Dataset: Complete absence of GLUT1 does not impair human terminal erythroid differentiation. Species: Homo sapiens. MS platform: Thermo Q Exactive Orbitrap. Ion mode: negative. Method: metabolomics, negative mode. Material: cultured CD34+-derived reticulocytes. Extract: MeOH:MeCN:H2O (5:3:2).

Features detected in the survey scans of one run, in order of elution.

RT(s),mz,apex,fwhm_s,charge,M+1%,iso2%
222,397.254,2.9e4,12,-,-,-
222,594.374,2.9e4,7,-,-,-
222,785.669,2.3e4,8,-,-,-
222,571.326,2.1e4,7,-,-,-
222,692.619,1.6e4,8,-,-,-
222,470.261,1.4e4,3,-,-,-
222,727.547,1.4e4,9,-,-,-
222,849.596,1.1e4,4,-,-,-
222,285.083,6.1e4,10,-,-,-
222,720.498,5.8e4,3,1,33,-
222,692.472,5.8e4,2,2,70,-
222,481.313,5.3e4,6,-,-,-
222,822.578,5.2e4,3,1,40,30
222,672.453,4.9e4,3,2,72,-
222,595.388,4.6e4,7,2,99,-
222,770.570,4.2e4,3,1,45,-
222,705.982,4.1e4,7,-,-,-
222,718.487,3.5e4,7,-,-,-
222,820.562,3.1e4,6,-,-,-
222,110.897,3.0e4,6,-,-,-
222,821.566,2.6e4,7,-,-,-
222,695.465,2.6e4,4,-,-,-
222,696.957,2.4e4,2,-,-,-
222,722.972,2.3e4,8,-,-,-
222,269.248,2.3e4,10,-,-,-
222,780.566,2.2e4,1,-,-,-
222,683.447,2.1e4,7,-,-,-
222,786.672,1.9e4,5,-,-,-
222,704.597,1.9e4,7,-,-,-
222,844.479,1.9e4,3,-,-,-
222,864.447,1.9e4,7,-,-,-
222,677.449,1.6e4,8,-,-,-
222,793.535,1.5e4,2,-,-,-
222,127.039,1.3e4,17,-,-,-
222,759.617,1.3e4,6,-,-,-
222,706.575,1.2e4,4,-,-,-
222,848.592,1.2e4,2,-,-,-
223,138.018,5.1e4,26,-,-,-
223,142.924,4.6e4,3,-,-,-
223,288.072,3.8e4,5,-,-,-
223,776.545,2.7e4,4,-,-,-
223,162.913,1.8e4,4,-,-,-
223,155.070,1.7e4,12,-,-,-
223,221.081,1.6e4,9,-,-,-
223,158.081,1.6e4,9,-,-,-
223,271.119,1.6e4,2,-,-,-
223,513.363,1.5e4,3,-,-,-
223,215.051,4.9e4,12,-,-,-
223,161.934,4.4e4,3,-,-,-
223,214.859,4.4e4,3,-,-,-
223,261.025,4.2e4,2,-,-,-
223,215.092,3.7e4,5,-,-,-
223,159.047,3.5e4,10,-,-,-
223,114.018,3.2e4,9,-,-,-
223,726.544,3.2e4,6,-,-,-
223,245.103,2.9e4,10,-,-,-
223,468.135,2.9e4,2,-,-,-
223,551.197,2.6e4,2,-,-,-
223,580.235,2.3e4,2,-,-,-
223,473.219,2.3e4,2,-,-,-
223,205.053,2.2e4,6,-,-,-
223,229.108,2.2e4,5,-,-,-
223,778.576,2.0e4,4,-,-,-
223,858.621,2.0e4,5,-,-,-
223,768.554,1.9e4,4,-,-,-
223,273.134,1.8e4,2,-,-,-
223,127.075,1.8e4,8,-,-,-
223,774.566,1.7e4,2,-,-,-
223,812.581,1.6e4,4,-,-,-
223,383.010,1.5e4,3,-,-,-
223,217.071,1.5e4,3,-,-,-
223,139.013,1.5e4,8,-,-,-
223,169.086,1.5e4,14,-,-,-
223,156.029,1.4e4,2,-,-,-
223,780.593,1.4e4,3,-,-,-
223,257.139,1.3e4,10,-,-,-
223,102.018,1.3e4,6,-,-,-
223,227.092,1.1e4,3,-,-,-
223,802.560,6.1e4,3,1,56,-
223,138.889,5.9e4,4,-,-,-
223,830.591,4.9e4,3,1,55,-
223,116.034,3.8e4,6,-,-,-
223,760.514,3.7e4,3,1,39,-
223,746.560,3.5e4,4,-,-,-
223,189.058,3.4e4,4,-,-,-
223,830.497,3.2e4,2,1,53,-
223,231.087,3.0e4,5,-,-,-
223,171.065,2.9e4,5,-,-,-
223,790.596,2.8e4,3,1,48,-
223,824.543,2.7e4,4,-,-,-
223,860.543,2.7e4,2,-,-,-
223,305.032,2.7e4,2,-,-,-
223,163.042,2.6e4,3,-,-,-
223,782.498,2.5e4,2,-,-,-
223,842.591,2.5e4,3,-,-,-
223,844.607,2.2e4,3,-,-,-
223,828.573,2.2e4,6,1,61,-
223,218.852,2.1e4,6,-,-,-
223,259.118,2.1e4,6,-,-,-
223,118.898,1.9e4,3,-,-,-
